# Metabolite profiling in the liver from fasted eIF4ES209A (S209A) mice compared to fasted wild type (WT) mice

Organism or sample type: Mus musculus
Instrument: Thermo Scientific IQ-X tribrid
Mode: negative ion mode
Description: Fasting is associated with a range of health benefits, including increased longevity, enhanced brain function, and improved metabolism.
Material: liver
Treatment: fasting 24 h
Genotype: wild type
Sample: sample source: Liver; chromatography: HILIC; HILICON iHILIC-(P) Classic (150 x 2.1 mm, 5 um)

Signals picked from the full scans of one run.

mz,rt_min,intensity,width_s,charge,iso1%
596.668,13.65,3.5e4,11,-,-
634.623,13.65,3.4e4,11,-,-
436.774,13.65,3.3e4,11,-,-
582.692,13.65,2.1e4,12,-,-
298.862,13.65,2.0e4,12,-,-
172.926,13.65,2.0e4,11,-,-
636.622,13.65,1.9e4,11,-,-
598.666,13.65,1.8e4,11,-,-
554.676,13.65,1.8e4,11,-,-
252.893,13.65,1.7e4,14,-,-
756.562,13.65,1.5e4,11,-,-
216.916,13.65,1.4e4,12,-,-
480.738,13.68,2.2e5,14,1,5
320.844,13.68,1.8e5,16,1,4
301.849,13.68,1.0e5,14,-,-
602.676,13.68,1.0e5,12,1,8
116.963,13.68,8.1e4,16,-,-
236.918,13.68,7.4e4,16,-,-
318.864,13.68,7.2e4,14,-,-
618.650,13.68,7.0e4,12,1,9
341.841,13.68,6.3e4,12,-,-
580.694,13.68,4.5e4,14,-,-
357.815,13.68,4.5e4,12,-,-
423.787,13.68,4.0e4,12,-,-
285.854,13.68,3.8e4,14,-,-
97.965,13.68,3.6e4,22,-,-
458.756,13.68,3.6e4,12,-,-
439.761,13.68,3.3e4,12,-,-
317.823,13.68,3.2e4,12,-,-
740.588,13.68,3.1e4,11,-,-
220.897,13.68,3.0e4,11,1,25
179.911,13.68,3.0e4,16,-,-
374.831,13.68,2.9e4,14,-,-
138.947,13.68,2.9e4,9,-,-
442.782,13.68,2.8e4,11,-,-
240.857,13.68,2.7e4,12,-,-
420.800,13.68,2.5e4,14,-,-
160.956,13.68,2.4e4,16,-,-
138.945,13.68,2.4e4,17,-,-
479.754,13.68,2.3e4,11,-,-
325.847,13.68,2.2e4,12,-,-
702.632,13.68,2.0e4,14,-,-
862.526,13.68,2.0e4,11,-,-
203.908,13.68,2.0e4,14,-,-
472.751,13.68,2.0e4,11,1,49
303.847,13.68,1.9e4,14,-,-
236.872,13.68,1.9e4,14,-,-
718.606,13.68,1.6e4,11,-,-
407.792,13.68,1.6e4,12,-,-
280.850,13.68,1.6e4,12,-,-
182.939,13.68,1.5e4,12,-,-
343.840,13.68,1.5e4,11,-,-
561.699,13.68,1.5e4,11,-,-
362.796,13.68,1.5e4,12,-,-
674.616,13.68,1.5e4,11,-,-
660.640,13.68,1.5e4,11,-,-
235.877,13.68,1.4e4,12,-,-
824.571,13.68,1.4e4,11,-,-
224.883,13.68,1.4e4,16,-,-
373.789,13.68,1.4e4,11,-,-
341.821,13.68,1.3e4,14,-,-
391.818,13.68,1.3e4,12,-,-
460.754,13.68,1.3e4,11,-,-
236.875,13.68,1.3e4,14,-,-
95.986,13.70,2.0e5,25,-,-
448.790,13.70,1.5e5,12,1,6
366.844,13.70,1.4e5,12,1,5
180.952,13.70,1.2e5,17,-,-
520.730,13.70,1.1e5,12,1,7
285.875,13.70,9.4e4,14,-,-
504.756,13.70,9.0e4,11,-,-
586.702,13.70,8.7e4,12,-,-
196.926,13.70,7.6e4,17,-,-
156.952,13.70,7.6e4,12,-,-
302.890,13.70,7.4e4,12,-,-
114.980,13.70,7.3e4,24,-,-
304.870,13.70,7.1e4,14,-,-
194.908,13.70,6.9e4,16,-,-
163.937,13.70,6.0e4,17,-,-
203.929,13.70,5.6e4,14,-,-
200.942,13.70,5.4e4,12,-,-
219.903,13.70,5.3e4,16,-,-
325.868,13.70,4.3e4,12,-,-
158.970,13.70,4.3e4,19,-,-
358.857,13.70,4.1e4,12,-,-
724.614,13.70,3.8e4,12,1,21
642.668,13.70,3.8e4,11,-,-
588.700,13.70,3.8e4,11,-,-
269.901,13.70,3.6e4,14,-,-
564.720,13.70,3.6e4,12,-,-
141.955,13.70,3.6e4,17,-,-
456.777,13.70,3.5e4,12,1,24
440.802,13.70,3.4e4,11,-,-
407.813,13.70,3.2e4,14,-,-
99.006,13.70,3.0e4,24,-,-
626.694,13.70,3.0e4,11,-,-
269.880,13.70,2.9e4,14,-,-
139.976,13.70,2.8e4,22,-,-
658.642,13.70,2.8e4,11,-,-
506.754,13.70,2.7e4,12,-,-
424.829,13.70,2.6e4,11,-,-
187.934,13.70,2.3e4,16,-,-
463.780,13.70,2.3e4,12,-,-
846.552,13.70,2.2e4,11,-,-
742.586,13.70,2.0e4,9,-,-
180.932,13.70,1.9e4,16,-,-
480.795,13.70,1.8e4,12,-,-
282.888,13.70,1.8e4,14,-,-
686.658,13.70,1.8e4,11,-,-
447.806,13.70,1.7e4,12,-,-
545.725,13.70,1.7e4,12,-,-
644.667,13.70,1.6e4,12,-,-
97.984,13.70,1.6e4,25,-,-
496.769,13.70,1.6e4,14,-,-
562.741,13.70,1.6e4,11,-,-
848.551,13.70,1.5e4,11,-,-
320.862,13.70,1.5e4,12,-,-
309.873,13.70,1.4e4,12,-,-
704.631,13.70,1.4e4,12,-,-
300.872,13.70,1.3e4,11,-,-
391.839,13.70,1.3e4,12,-,-
566.718,13.70,1.3e4,14,-,-
546.767,13.70,1.3e4,11,-,-
81.991,13.70,1.3e4,21,-,-
864.525,13.70,1.3e4,11,-,-
764.606,13.70,1.2e4,11,-,-
166.957,13.73,2.2e5,17,1,3
162.960,13.73,1.8e5,14,-,-
310.878,13.73,1.1e5,12,-,-
570.728,13.73,5.9e4,12,-,-
432.816,13.73,5.3e4,12,-,-
488.782,13.73,4.9e4,12,-,-
184.968,13.73,4.2e4,12,-,-
140.978,13.73,3.9e4,16,-,-
286.916,13.73,3.1e4,12,-,-
708.640,13.73,3.1e4,11,1,34
692.666,13.73,2.2e4,12,-,-
548.746,13.73,2.1e4,12,-,-
204.971,13.73,2.1e4,14,-,-
164.978,13.73,2.0e4,16,-,-
187.955,13.73,2.0e4,14,-,-
830.578,13.73,1.9e4,11,-,-
610.720,13.73,1.7e4,12,-,-
472.808,13.73,1.7e4,12,-,-
572.726,13.73,1.7e4,12,-,-
288.896,13.73,1.6e4,14,-,-
814.604,13.73,1.4e4,9,-,-
309.894,13.73,1.3e4,12,-,-
628.693,13.73,1.2e4,12,-,-
188.939,13.76,1.4e5,14,-,-
228.932,13.76,7.2e4,14,-,-
350.870,13.76,4.1e4,11,-,-
160.953,13.76,2.3e4,19,-,-
554.754,13.76,2.3e4,12,-,-
284.898,13.76,1.6e4,12,-,-
416.842,13.78,1.3e4,11,-,-
147.963,13.81,1.8e4,16,-,-
116.964,13.83,4.0e4,17,-,-
96.988,13.83,2.4e4,17,-,-
72.971,13.83,1.8e4,11,-,-
72.971,13.83,1.3e4,10,-,-
125.900,13.86,4.7e4,113,-,-
123.902,13.89,1.1e5,63,-,-
113.024,13.89,4.3e4,11,-,-
127.897,13.89,1.5e4,151,-,-
118.918,13.89,1.3e4,25,-,-
91.030,13.94,3.1e4,13,-,-
113.024,14.02,5.0e4,50,-,-
105.936,14.05,5.0e4,52,-,-
91.030,14.05,3.0e4,11,-,-
121.041,14.07,1.9e5,250,-,-
195.051,14.07,3.0e4,86,-,-
124.007,14.07,1.4e4,77,-,-
118.051,14.10,2.4e4,250,-,-
240.160,14.10,1.7e4,135,-,-
114.936,14.10,1.4e4,130,-,-
238.891,14.13,2.3e4,107,-,-
125.024,14.13,2.1e4,253,-,-
145.098,14.15,1.8e4,155,-,-
103.004,14.15,1.4e4,250,-,-
90.010,14.15,1.3e4,228,-,-
280.376,14.18,1.5e4,14,-,-
120.066,14.18,1.3e4,254,-,-
84.009,14.20,2.4e4,251,-,-
91.030,14.23,3.4e4,16,-,-
143.035,14.26,3.3e4,251,-,-
114.902,14.26,1.8e4,253,-,-
165.040,14.26,1.5e4,144,-,-
103.040,14.31,8.0e4,118,-,-
115.004,14.31,1.7e4,35,-,-
78.959,14.36,4.7e4,250,-,-
115.040,14.36,3.0e4,213,-,-
93.019,14.39,1.6e4,35,-,-
112.052,14.41,3.7e4,253,-,-
135.030,14.41,1.7e4,248,-,-
97.029,14.41,1.6e4,253,-,-
94.980,14.44,1.8e5,253,-,-
161.045,14.44,6.0e4,251,-,-
96.009,14.44,5.0e4,74,-,-
131.035,14.44,3.2e4,253,-,-
